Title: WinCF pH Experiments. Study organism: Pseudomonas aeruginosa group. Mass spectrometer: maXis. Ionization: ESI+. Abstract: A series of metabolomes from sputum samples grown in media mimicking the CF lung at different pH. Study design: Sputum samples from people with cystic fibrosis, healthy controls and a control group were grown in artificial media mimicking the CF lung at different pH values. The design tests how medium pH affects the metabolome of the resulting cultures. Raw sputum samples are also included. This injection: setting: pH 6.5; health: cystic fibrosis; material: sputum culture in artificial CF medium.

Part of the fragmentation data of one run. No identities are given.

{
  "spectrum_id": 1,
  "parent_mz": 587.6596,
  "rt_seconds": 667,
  "MZ": [306.3329,307.3402,307.3686,308.3534,309.3537,323.3611,325.3793,326.3774,529.5287,529.5580,584.6565,584.6983,585.6693,585.7221],
  "i": [999,189,214,523,319,454,423,209,125,125,141,138,208,180]
}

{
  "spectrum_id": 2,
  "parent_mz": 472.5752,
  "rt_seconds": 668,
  "MZ": [138.1252,178.1527,203.2129,228.0416,229.1958,240.2971,244.3043,245.3090,261.2974,298.9019,347.3417,381.8012,470.4727,472.5765],
  "i": [153,145,123,127,138,116,129,164,114,123,193,114,134,999]
}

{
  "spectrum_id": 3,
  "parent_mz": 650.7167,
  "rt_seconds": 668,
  "MZ": [122.8331,252.3019,264.2974,265.2975,268.3293,282.3074,284.3271,292.3304,368.4240,632.7007,633.7060,633.7597,647.5363,648.7986],
  "i": [76,168,999,188,73,161,94,86,96,77,93,77,77,95]
}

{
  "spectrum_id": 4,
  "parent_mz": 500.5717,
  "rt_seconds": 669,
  "MZ": [109.1170,125.1506,150.1521,217.1262,219.1314,254.3102,272.3232,277.3026,281.0491,311.7758,422.4914,455.4170,498.5994,500.5749],
  "i": [99,104,91,105,102,96,100,87,84,91,84,84,147,999]
}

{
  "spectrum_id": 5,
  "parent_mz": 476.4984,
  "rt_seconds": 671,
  "MZ": [107.0916,124.0921,130.0923,148.9884,149.1364,198.2286,268.3090,275.1342,280.2752,296.3362,335.2048,385.2857,474.5115,476.4984],
  "i": [67,88,60,57,74,111,56,66,54,55,66,66,69,999]
}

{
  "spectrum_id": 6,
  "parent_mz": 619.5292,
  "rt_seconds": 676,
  "MZ": [127.0839,201.1187,264.2918,282.3155,308.3143,557.4595,557.4925,559.5103,560.5005,560.5270,616.8444,617.4811,617.6111,619.5259],
  "i": [156,140,136,258,129,272,198,463,214,253,129,440,159,999]
}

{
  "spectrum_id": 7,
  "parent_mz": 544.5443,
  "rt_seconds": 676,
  "MZ": [97.0760,148.0901,265.1553,275.1228,282.7717,283.2643,284.2683,284.3214,289.2630,383.3104,437.4742,541.4603,542.4879,542.5604],
  "i": [108,115,118,118,111,999,230,133,113,129,117,108,127,271]
}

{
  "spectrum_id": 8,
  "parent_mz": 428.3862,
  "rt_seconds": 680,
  "MZ": [149.1259,173.0748,173.1690,181.1239,218.9858,239.1189,289.2876,291.2654,311.3052,391.4248,413.3493,426.4771,426.5058,428.3862],
  "i": [90,105,109,88,103,91,121,96,112,109,100,112,95,999]
}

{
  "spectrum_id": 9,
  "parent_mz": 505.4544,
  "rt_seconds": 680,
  "MZ": [97.1006,123.1233,136.0719,250.2478,256.2632,258.2812,319.2001,330.1959,359.0648,429.4872,465.7866,473.4909,503.5386,505.4577],
  "i": [525,534,629,577,620,698,577,508,620,560,500,525,999,620]
}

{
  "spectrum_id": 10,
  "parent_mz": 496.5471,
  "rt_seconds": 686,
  "MZ": [213.1268,240.2700,254.2841,258.2809,268.2994,272.2965,281.2462,282.3137,454.3687,478.5366,479.5452,493.5486,494.5678,496.5485],
  "i": [79,91,140,231,234,115,77,83,75,300,121,172,495,999]
}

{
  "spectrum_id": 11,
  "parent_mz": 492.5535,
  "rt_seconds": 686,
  "MZ": [95.0906,149.0617,165.0749,187.1131,242.2809,254.2824,266.2603,268.2893,310.3232,384.9507,389.4017,490.5077,490.5493,492.5557],
  "i": [143,131,156,134,163,290,136,229,138,143,134,138,195,999]
}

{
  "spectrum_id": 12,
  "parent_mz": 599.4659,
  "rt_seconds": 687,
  "MZ": [111.0908,133.0889,165.1306,264.2677,268.3070,282.2883,286.3111,311.2933,312.3017,347.1776,450.4735,563.5439,567.4531,599.4658],
  "i": [48,53,51,43,50,48,51,186,58,59,44,46,50,999]
}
